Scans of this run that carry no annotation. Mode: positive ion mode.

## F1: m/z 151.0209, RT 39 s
66.018 (301)  68.981 (1000)  69.984 (95)  70.978 (119)  82.015 (141)  83.016 (41)
84.013 (30)  86.992 (328)  87.991 (34)  96.988 (145)  100.023 (44)  105.001 (72)
110.009 (365)  111.012 (87)  128.019 (225)  129.017 (47)  130.015 (65)

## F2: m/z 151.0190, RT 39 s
66.019 (291)  67.018 (35)  68.982 (1000)  69.984 (112)  70.980 (96)  82.013 (292)
86.993 (291)  87.994 (46)  96.990 (136)  100.027 (35)  105.004 (48)  110.009 (441)
111.010 (38)  112.010 (32)  128.020 (243)  129.022 (48)  130.018 (30)

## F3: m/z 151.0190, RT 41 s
66.019 (253)  68.015 (44)  68.981 (1000)  69.983 (119)  70.979 (88)  82.014 (212)
83.014 (36)  86.993 (264)  87.992 (41)  88.990 (31)  96.988 (115)  105.005 (33)
110.009 (397)  111.009 (53)  112.007 (62)  128.019 (205)  130.017 (31)

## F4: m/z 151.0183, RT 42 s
66.019 (276)  67.020 (48)  68.016 (33)  68.982 (1000)  69.983 (140)  70.979 (83)
82.013 (239)  84.013 (33)  86.993 (285)  96.990 (82)  100.024 (63)  105.002 (58)
110.009 (441)  111.011 (86)  112.008 (36)  128.019 (290)  129.021 (61)  130.022 (49)
146.033 (32)

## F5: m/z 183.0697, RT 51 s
69.033 (1000)  70.033 (64)  71.047 (55)  73.030 (43)  79.052 (50)  81.033 (130)
83.048 (287)  85.029 (324)  87.047 (52)  91.054 (143)  95.049 (44)  99.042 (105)
103.038 (39)  107.051 (41)  119.052 (42)  123.042 (163)  125.023 (65)  129.051 (39)
136.070 (96)

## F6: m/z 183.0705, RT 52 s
61.028 (89)  69.034 (1000)  70.038 (58)  71.048 (70)  78.038 (50)  81.040 (96)
83.049 (292)  85.029 (329)  87.045 (55)  91.053 (200)  91.083 (52)  95.047 (169)
99.042 (83)  103.036 (72)  111.046 (83)  118.065 (61)  119.051 (101)  123.041 (130)
129.062 (52)  136.076 (67)

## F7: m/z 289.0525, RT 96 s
83.016 (52)  89.046 (61)  135.039 (68)  139.063 (60)  145.026 (139)  146.031 (95)
153.017 (1000)  154.023 (90)  161.064 (73)  163.036 (471)  164.042 (86)  180.107 (56)
205.043 (52)

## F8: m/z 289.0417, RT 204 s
89.042 (55)  135.042 (108)  145.038 (82)  153.018 (1000)  163.041 (585)  164.045 (95)
179.031 (79)  187.045 (65)  205.057 (52)

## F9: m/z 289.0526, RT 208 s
111.005 (76)  119.048 (55)  123.041 (114)  131.086 (76)  135.043 (144)  145.027 (225)
153.018 (1000)  154.016 (82)  155.048 (59)  161.905 (68)  163.038 (837)  164.042 (78)
179.032 (59)  205.049 (63)

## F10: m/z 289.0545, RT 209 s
89.048 (68)  107.064 (67)  111.048 (65)  117.035 (48)  123.043 (107)  135.037 (69)
145.026 (149)  146.036 (70)  153.017 (1000)  154.027 (56)  163.039 (688)  164.048 (102)
179.032 (53)  205.048 (57)  223.051 (56)

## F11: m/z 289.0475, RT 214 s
111.002 (49)  127.042 (60)  129.055 (55)  135.046 (91)  145.029 (119)  153.018 (1000)
154.024 (145)  159.056 (49)  163.040 (681)  164.042 (112)  201.102 (50)

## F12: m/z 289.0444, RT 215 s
145.028 (156)  153.018 (1000)  154.027 (39)  159.056 (40)  163.037 (700)  164.040 (67)
179.031 (48)  255.091 (42)

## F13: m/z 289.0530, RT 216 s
111.003 (85)  135.046 (41)  145.027 (111)  146.029 (39)  153.017 (1000)  154.040 (100)
163.039 (561)  164.042 (107)

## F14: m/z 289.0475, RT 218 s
117.031 (35)  123.038 (49)  135.044 (138)  145.027 (79)  153.020 (1000)  154.029 (59)
163.039 (530)  164.043 (77)  179.040 (52)

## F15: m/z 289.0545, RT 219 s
68.998 (39)  111.009 (37)  117.032 (73)  135.046 (85)  143.097 (37)  145.027 (102)
153.019 (1000)  154.020 (63)  163.039 (536)  164.044 (57)  179.036 (57)  205.050 (42)
271.082 (36)

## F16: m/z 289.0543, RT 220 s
69.057 (46)  79.058 (46)  89.036 (44)  111.004 (40)  121.063 (50)  135.048 (94)
145.026 (146)  153.018 (1000)  154.019 (97)  163.038 (527)  175.124 (57)  179.034 (77)
247.057 (52)

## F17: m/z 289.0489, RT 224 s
70.043 (44)  111.008 (40)  117.032 (61)  135.042 (126)  145.027 (89)  153.020 (1000)
154.022 (91)  163.037 (768)  164.040 (109)

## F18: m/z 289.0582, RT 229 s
107.059 (47)  111.008 (76)  135.047 (160)  139.038 (51)  145.029 (147)  146.034 (45)
153.020 (902)  154.020 (130)  163.039 (1000)  163.101 (44)  164.047 (86)  179.036 (98)
217.074 (45)

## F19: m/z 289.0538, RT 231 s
68.997 (55)  89.040 (55)  111.004 (39)  123.044 (97)  135.044 (116)  145.032 (83)
151.035 (62)  153.019 (1000)  154.022 (80)  163.039 (814)  164.044 (71)  167.032 (40)
179.029 (65)  187.039 (58)

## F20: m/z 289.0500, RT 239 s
84.940 (45)  117.035 (55)  125.031 (57)  135.047 (83)  136.052 (42)  145.033 (108)
153.018 (1000)  154.022 (131)  163.038 (812)  164.044 (49)  179.035 (49)  210.955 (53)

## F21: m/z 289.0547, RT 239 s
67.022 (38)  111.010 (57)  117.036 (96)  133.027 (38)  135.040 (80)  145.028 (113)
151.039 (76)  153.018 (1000)  154.017 (112)  163.039 (764)  164.044 (127)  271.066 (38)

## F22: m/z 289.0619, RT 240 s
67.016 (39)  111.009 (85)  117.031 (54)  135.046 (50)  145.029 (220)  153.018 (1000)
154.026 (47)  163.039 (733)  164.039 (61)  179.039 (84)  205.041 (56)  271.041 (36)
289.065 (124)

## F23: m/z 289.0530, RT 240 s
95.090 (38)  111.014 (49)  117.033 (52)  123.043 (51)  135.043 (119)  145.029 (74)
153.018 (1000)  154.020 (98)  163.039 (629)  164.039 (87)  179.031 (53)  187.040 (41)

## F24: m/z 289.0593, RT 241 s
89.042 (48)  111.009 (68)  117.037 (37)  123.040 (35)  135.045 (78)  145.032 (84)
153.019 (1000)  154.022 (39)  163.039 (726)  164.044 (50)  179.036 (43)  187.041 (43)

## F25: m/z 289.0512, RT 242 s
107.052 (38)  111.006 (51)  117.036 (43)  123.045 (61)  135.041 (144)  145.028 (135)
153.017 (1000)  154.025 (64)  163.039 (868)  164.042 (99)  179.040 (50)

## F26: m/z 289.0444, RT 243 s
117.031 (40)  135.046 (113)  145.027 (109)  153.018 (1000)  154.022 (38)  154.080 (35)
163.038 (655)  164.043 (54)  179.033 (68)

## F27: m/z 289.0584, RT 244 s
83.017 (51)  93.034 (59)  117.039 (80)  123.044 (75)  135.042 (142)  145.034 (134)
145.110 (34)  153.018 (1000)  154.022 (96)  155.071 (41)  163.040 (604)  164.042 (73)
187.036 (36)

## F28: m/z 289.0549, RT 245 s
89.036 (62)  111.010 (37)  117.030 (50)  135.044 (78)  139.040 (37)  145.031 (73)
153.018 (1000)  154.027 (62)  155.015 (37)  159.045 (42)  163.038 (712)  164.046 (65)
179.065 (52)  187.028 (37)  247.094 (36)

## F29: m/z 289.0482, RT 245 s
111.008 (46)  117.034 (39)  135.041 (54)  139.040 (46)  145.027 (104)  153.018 (1000)
154.025 (107)  163.039 (829)  164.043 (72)  179.032 (53)  189.081 (41)  205.047 (83)
242.051 (55)

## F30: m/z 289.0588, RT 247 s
117.039 (68)  123.050 (57)  127.073 (40)  135.044 (68)  136.056 (34)  139.046 (39)
145.025 (127)  153.019 (1000)  154.021 (137)  163.040 (698)  164.041 (53)  165.083 (38)
189.073 (45)

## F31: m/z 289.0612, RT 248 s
89.038 (35)  111.009 (35)  111.039 (38)  117.033 (65)  123.040 (40)  135.041 (134)
136.059 (44)  137.053 (42)  145.029 (69)  153.019 (1000)  154.023 (77)  163.038 (823)
164.044 (119)  179.036 (60)  187.024 (36)  247.074 (45)  271.061 (46)

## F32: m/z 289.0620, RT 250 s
69.032 (34)  111.005 (78)  117.033 (41)  124.042 (34)  135.043 (160)  145.027 (99)
146.029 (46)  151.037 (34)  153.018 (1000)  154.025 (61)  163.040 (588)  164.038 (66)
179.043 (47)  187.038 (39)  198.014 (49)  253.043 (34)

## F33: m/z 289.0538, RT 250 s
60.057 (41)  79.052 (40)  83.017 (41)  89.035 (113)  111.003 (36)  135.041 (145)
139.053 (50)  145.028 (129)  153.020 (1000)  154.024 (69)  163.038 (728)  164.044 (105)
205.049 (34)  271.059 (46)

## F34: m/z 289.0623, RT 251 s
107.060 (32)  111.008 (70)  113.126 (32)  117.039 (78)  123.040 (48)  135.043 (91)
145.027 (138)  153.018 (1000)  154.021 (90)  163.039 (694)  164.038 (54)  179.034 (79)
247.049 (42)  271.062 (34)

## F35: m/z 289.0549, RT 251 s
107.048 (38)  117.042 (36)  123.049 (44)  135.043 (112)  145.032 (77)  151.056 (38)
153.019 (1000)  154.020 (109)  163.039 (759)  164.045 (64)

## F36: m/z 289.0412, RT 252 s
117.034 (33)  123.044 (45)  135.045 (87)  145.027 (154)  153.019 (1000)  154.027 (49)
163.040 (696)  164.047 (56)  173.156 (33)  179.051 (56)  251.024 (36)  271.058 (32)

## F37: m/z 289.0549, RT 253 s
67.017 (37)  117.030 (45)  123.042 (32)  135.046 (79)  136.043 (32)  139.033 (45)
145.029 (80)  153.018 (1000)  154.024 (68)  155.020 (46)  163.039 (616)  164.040 (73)
179.032 (107)  188.047 (32)  189.039 (39)  271.053 (40)

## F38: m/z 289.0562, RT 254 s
123.043 (54)  135.045 (137)  145.029 (110)  153.019 (1000)  154.021 (81)  163.039 (620)
164.042 (96)  179.037 (114)  187.036 (43)  215.065 (37)  271.060 (30)

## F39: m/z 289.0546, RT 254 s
111.009 (32)  135.042 (133)  139.040 (68)  145.030 (61)  146.075 (37)  153.019 (1000)
154.021 (58)  163.038 (650)  164.042 (108)  179.033 (86)  187.043 (41)  205.047 (32)
247.039 (30)  272.115 (38)

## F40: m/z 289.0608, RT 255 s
89.041 (39)  89.069 (32)  111.007 (38)  111.046 (47)  119.044 (35)  123.043 (61)
135.043 (78)  139.038 (44)  145.029 (124)  151.039 (66)  153.018 (1000)  154.024 (86)
163.039 (789)  164.048 (64)  175.069 (33)  179.044 (65)  206.054 (36)  226.081 (30)

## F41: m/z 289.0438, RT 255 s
111.005 (50)  117.032 (38)  123.047 (42)  135.039 (107)  139.038 (31)  145.028 (210)
149.053 (37)  153.019 (1000)  154.023 (59)  163.037 (782)  164.042 (69)  179.040 (48)
187.049 (36)  247.055 (37)

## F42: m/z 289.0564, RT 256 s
117.033 (52)  123.041 (33)  123.083 (34)  135.042 (69)  145.025 (57)  153.018 (1000)
154.021 (102)  163.038 (530)  163.098 (30)  164.039 (45)  179.034 (44)

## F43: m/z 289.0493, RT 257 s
89.037 (31)  117.032 (71)  123.045 (97)  135.047 (60)  145.026 (145)  153.019 (1000)
154.029 (90)  163.040 (849)  163.109 (30)  164.038 (38)  179.035 (43)  179.065 (37)
187.071 (37)  193.144 (32)  271.060 (43)

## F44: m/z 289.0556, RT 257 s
117.032 (36)  123.042 (59)  135.046 (94)  145.035 (63)  153.019 (1000)  154.020 (102)
163.040 (667)  164.039 (51)  179.029 (46)  187.080 (39)

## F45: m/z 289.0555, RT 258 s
79.018 (32)  117.035 (64)  135.043 (103)  139.039 (45)  145.027 (65)  151.036 (45)
153.019 (1000)  154.021 (60)  161.064 (34)  163.039 (591)  164.045 (67)  179.034 (52)

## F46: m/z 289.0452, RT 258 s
111.007 (39)  117.034 (47)  123.046 (45)  135.044 (64)  145.028 (123)  153.018 (1000)
154.021 (51)  155.020 (38)  163.039 (742)  164.048 (30)

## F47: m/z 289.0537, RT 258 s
117.037 (35)  123.047 (52)  135.041 (62)  145.027 (138)  153.018 (1000)  154.022 (112)
163.039 (656)  164.041 (102)

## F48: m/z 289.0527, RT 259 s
89.039 (36)  123.046 (56)  135.044 (75)  145.029 (108)  153.017 (1000)  154.024 (80)
163.040 (569)  164.041 (57)  179.031 (40)  187.036 (53)

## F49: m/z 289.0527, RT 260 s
68.997 (30)  89.040 (34)  102.060 (35)  117.036 (47)  123.047 (42)  135.044 (87)
145.026 (100)  146.039 (31)  153.018 (1000)  154.022 (71)  163.040 (865)  164.041 (57)
179.041 (47)  187.031 (49)

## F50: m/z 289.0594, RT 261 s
117.037 (40)  135.046 (72)  145.029 (104)  146.029 (32)  153.018 (1000)  154.019 (112)
163.039 (633)  164.038 (54)  187.040 (44)

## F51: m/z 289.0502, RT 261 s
117.034 (47)  123.044 (36)  135.044 (92)  145.026 (55)  153.019 (1000)  154.021 (84)
163.039 (638)  164.043 (43)  179.033 (32)

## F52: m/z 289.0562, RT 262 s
89.039 (33)  107.051 (31)  111.012 (33)  135.046 (71)  139.038 (56)  145.027 (122)
153.018 (1000)  154.022 (50)  163.038 (646)  164.046 (83)  179.033 (70)  187.039 (40)

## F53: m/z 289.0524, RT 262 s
89.037 (41)  117.033 (38)  123.045 (39)  135.042 (67)  145.026 (114)  153.017 (1000)
154.023 (41)  163.039 (490)  164.044 (51)  179.034 (53)  271.060 (42)

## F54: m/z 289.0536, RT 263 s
89.039 (37)  111.042 (44)  117.032 (62)  123.043 (54)  135.044 (108)  139.042 (31)
145.027 (137)  151.039 (34)  153.018 (1000)  154.020 (104)  163.039 (729)  164.041 (75)
179.033 (34)

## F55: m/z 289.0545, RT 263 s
111.009 (36)  123.041 (47)  135.047 (77)  145.028 (91)  153.018 (1000)  153.087 (33)
154.022 (128)  163.039 (761)  164.045 (68)  179.031 (81)

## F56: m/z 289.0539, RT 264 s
89.037 (42)  111.011 (58)  123.043 (65)  135.043 (111)  145.029 (128)  153.018 (1000)
154.026 (83)  163.040 (627)  164.046 (84)  179.033 (39)

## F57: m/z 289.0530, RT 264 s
89.037 (30)  93.033 (39)  111.011 (52)  117.032 (68)  123.044 (50)  135.045 (99)
139.039 (30)  145.027 (123)  153.019 (1000)  154.022 (86)  163.039 (699)  164.046 (41)
179.036 (79)  187.038 (36)  271.057 (57)

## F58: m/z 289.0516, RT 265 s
117.036 (32)  123.054 (42)  135.047 (83)  145.029 (102)  153.018 (1000)  154.022 (84)
163.038 (720)  164.042 (75)  179.039 (35)  187.039 (40)

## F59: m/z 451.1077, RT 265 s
85.030 (98)  91.038 (53)  121.024 (96)  145.050 (44)  153.016 (42)  163.039 (62)
165.018 (47)  195.023 (71)  219.024 (99)  220.025 (44)  289.070 (1000)  290.069 (188)
291.072 (40)  301.076 (40)  329.065 (119)  330.060 (53)  331.072 (50)  353.067 (46)
413.094 (40)  413.134 (62)  414.096 (70)  432.108 (58)

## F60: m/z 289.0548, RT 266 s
89.035 (31)  117.032 (40)  123.045 (46)  135.045 (67)  139.043 (31)  145.029 (84)
153.018 (1000)  154.022 (86)  163.040 (583)  164.044 (72)  179.035 (52)

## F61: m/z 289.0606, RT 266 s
117.032 (47)  135.043 (57)  145.027 (148)  153.019 (1000)  154.026 (53)  163.040 (688)
164.042 (76)  179.034 (89)  187.034 (40)

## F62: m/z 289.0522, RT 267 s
123.045 (42)  135.045 (68)  137.062 (30)  139.038 (40)  145.028 (116)  153.019 (1000)
154.020 (99)  163.039 (754)  164.043 (30)  179.032 (64)

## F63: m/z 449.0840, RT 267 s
69.033 (46)  85.026 (53)  107.098 (38)  121.027 (44)  163.035 (70)  231.219 (38)
255.046 (45)  287.060 (95)  289.070 (1000)  290.081 (110)  299.060 (109)  329.065 (241)
339.085 (45)  353.061 (116)  367.069 (42)  383.073 (41)  395.069 (70)  396.094 (60)
413.087 (110)  414.087 (54)  431.101 (66)  432.095 (47)

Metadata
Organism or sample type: Eremophila fallax
Acquired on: micrOTOF-Q II
Study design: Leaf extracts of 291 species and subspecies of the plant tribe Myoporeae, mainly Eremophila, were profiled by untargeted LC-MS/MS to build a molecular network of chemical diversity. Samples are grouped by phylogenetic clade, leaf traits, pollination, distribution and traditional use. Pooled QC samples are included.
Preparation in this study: Leaf material extracted (weight normalised), 50% acetonitrile extract, LC-MS/MS on micrOTOF-Q II, used for feature-based molecular networking.
This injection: phylogenetic clade: ag; setting: eremean; material: leaf extract
Project: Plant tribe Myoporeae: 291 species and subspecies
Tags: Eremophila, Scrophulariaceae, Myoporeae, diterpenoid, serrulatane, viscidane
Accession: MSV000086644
